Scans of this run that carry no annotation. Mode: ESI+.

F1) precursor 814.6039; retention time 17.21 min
1. 629.5414 999
2. 756.5307 688
3. 628.5575 218
4. 627.5309 127

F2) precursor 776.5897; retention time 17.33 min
1. 184.0732 999
2. 429.1729 205
3. 447.1837 159
4. 343.1956 107
5. 593.4518 103
6. 591.5352 92
7. 246.0427 63
8. 450.6716 60
9. 356.3893 56
10. 313.6613 55
11. 213.9699 53
12. 329.1287 49
13. 205.9209 48
14. 329.1577 46

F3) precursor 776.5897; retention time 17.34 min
1. 718.5670 999
2. 733.4289 140
3. 591.5227 134
4. 577.5580 110
5. 635.6542 49
6. 717.5988 48

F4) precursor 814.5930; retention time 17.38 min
1. 629.5831 999
2. 628.7437 263
3. 627.6129 126
4. 756.5219 60

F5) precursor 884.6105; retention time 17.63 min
1. 627.5490 999
2. 783.5264 493
3. 258.0633 376
4. 797.4827 201
5. 184.0428 179
6. 826.6021 64
7. 802.7103 59
8. 723.6566 47
9. 824.5914 45

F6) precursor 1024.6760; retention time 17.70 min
1. 1006.7204 999
2. 520.5668 535
3. 862.5848 169
4. 844.6088 140
5. 682.6562 111
6. 538.5978 85
7. 264.2379 80
8. 700.5154 75
9. 965.2897 65

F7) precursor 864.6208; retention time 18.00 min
1. 679.5620 999
2. 806.5775 218
3. 779.5864 175
4. 804.6583 90
5. 540.6088 48
6. 777.4233 42

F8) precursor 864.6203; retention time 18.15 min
1. 806.7097 999
2. 679.6645 548
3. 846.7315 306
4. 522.6676 70
5. 521.5974 61
6. 520.5716 46

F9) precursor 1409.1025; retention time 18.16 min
1. 889.6597 999
2. 706.5493 838
3. 703.5900 824
4. 704.6064 266
5. 888.9161 263
6. 705.6122 183
7. 887.6918 179
8. 886.6462 98
9. 720.5974 89

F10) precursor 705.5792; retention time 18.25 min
1. 184.0731 999
2. 185.0767 269
3. 186.0774 105

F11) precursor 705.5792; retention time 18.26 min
1. 184.0411 999
2. 185.0405 319
3. 687.5375 145
4. 186.0836 136

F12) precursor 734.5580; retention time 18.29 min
1. 184.0519 999
2. 185.0324 276
3. 186.0525 106

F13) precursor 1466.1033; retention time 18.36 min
1. 733.5476 999
2. 732.5394 626
3. 734.5295 524
4. 747.5660 154
5. 746.5734 84
6. 748.5643 72
7. 916.6246 70
8. 1407.0382 51
9. 917.6056 45

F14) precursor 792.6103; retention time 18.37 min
1. 734.5223 999
2. 733.5195 256
3. 754.4971 105
4. 651.4926 95

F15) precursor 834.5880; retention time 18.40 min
1. 184.0067 999
2. 185.0104 238
3. 186.0177 101
4. 649.5139 88

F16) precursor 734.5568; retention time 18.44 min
1. 184.0424 999
2. 185.0160 281
3. 185.9952 111

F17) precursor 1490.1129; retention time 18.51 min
1. 758.5223 999
2. 732.5061 996
3. 746.5322 136
4. 772.5449 124
5. 941.6417 62
6. 915.5409 56
7. 1431.0453 50

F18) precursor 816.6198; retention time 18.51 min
1. 631.5974 999
2. 758.6241 623
3. 675.5752 254
4. 630.6339 220
5. 629.7056 101
6. 756.6660 43

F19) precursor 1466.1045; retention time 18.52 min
1. 733.5906 999
2. 732.5943 634
3. 734.5815 597
4. 747.5944 178
5. 748.6071 84
6. 746.6133 76
7. 916.6366 66
8. 1407.1565 60
9. 917.6432 44

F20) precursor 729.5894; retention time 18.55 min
1. 184.0957 999
2. 711.6495 141
3. 588.5740 110

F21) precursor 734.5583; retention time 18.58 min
1. 184.0492 999
2. 185.0485 295
3. 186.0767 111

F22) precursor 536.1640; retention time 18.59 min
1. 281.0510 999
2. 299.0617 778
3. 149.0449 609
4. 415.0367 399
5. 344.9765 238
6. 326.9658 170
7. 147.0657 161
8. 341.0179 157
9. 221.0845 145
10. 359.0285 118
11. 223.0637 110
12. 167.0553 83
13. 225.0430 56
14. 239.0948 50

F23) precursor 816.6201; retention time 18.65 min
1. 758.6176 999
2. 631.6675 756
3. 675.5570 250
4. 630.6502 115
5. 629.6764 73

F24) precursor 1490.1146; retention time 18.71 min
1. 758.5955 999
2. 732.5723 914
3. 772.6297 155
4. 746.6664 125
5. 915.6935 52
6. 1431.1028 51
7. 941.6627 49

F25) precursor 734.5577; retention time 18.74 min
1. 184.0200 999
2. 185.0084 292
3. 186.0087 112

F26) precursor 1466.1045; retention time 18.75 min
1. 733.5620 999
2. 732.5679 610
3. 734.5313 540
4. 747.5394 151
5. 748.5420 86
6. 746.5710 76
7. 1407.0406 53
8. 916.6112 46

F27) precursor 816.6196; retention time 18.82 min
1. 675.5580 999
2. 758.5352 495
3. 631.5769 424
4. 630.5789 71
5. 629.6498 45

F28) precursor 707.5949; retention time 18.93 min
1. 184.0733 999
2. 185.0769 256
3. 186.0776 102

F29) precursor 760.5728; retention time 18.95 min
1. 184.0212 999
2. 185.0098 303
3. 186.0092 105

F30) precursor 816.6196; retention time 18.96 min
1. 758.6001 999
2. 675.6422 299
3. 631.7157 215

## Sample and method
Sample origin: Homo sapiens
Instrument: LTQ Orbitrap Velos
Strain: Huh7 cell line
Time: 24 h post infection
Material: cultured cells (lipid extract)
Method: positive ion mode lipidomics, LC-MS/MS
Treatment: mock infection
Dataset: A global lipid map defines a network essential for Zika virus replication
Accession: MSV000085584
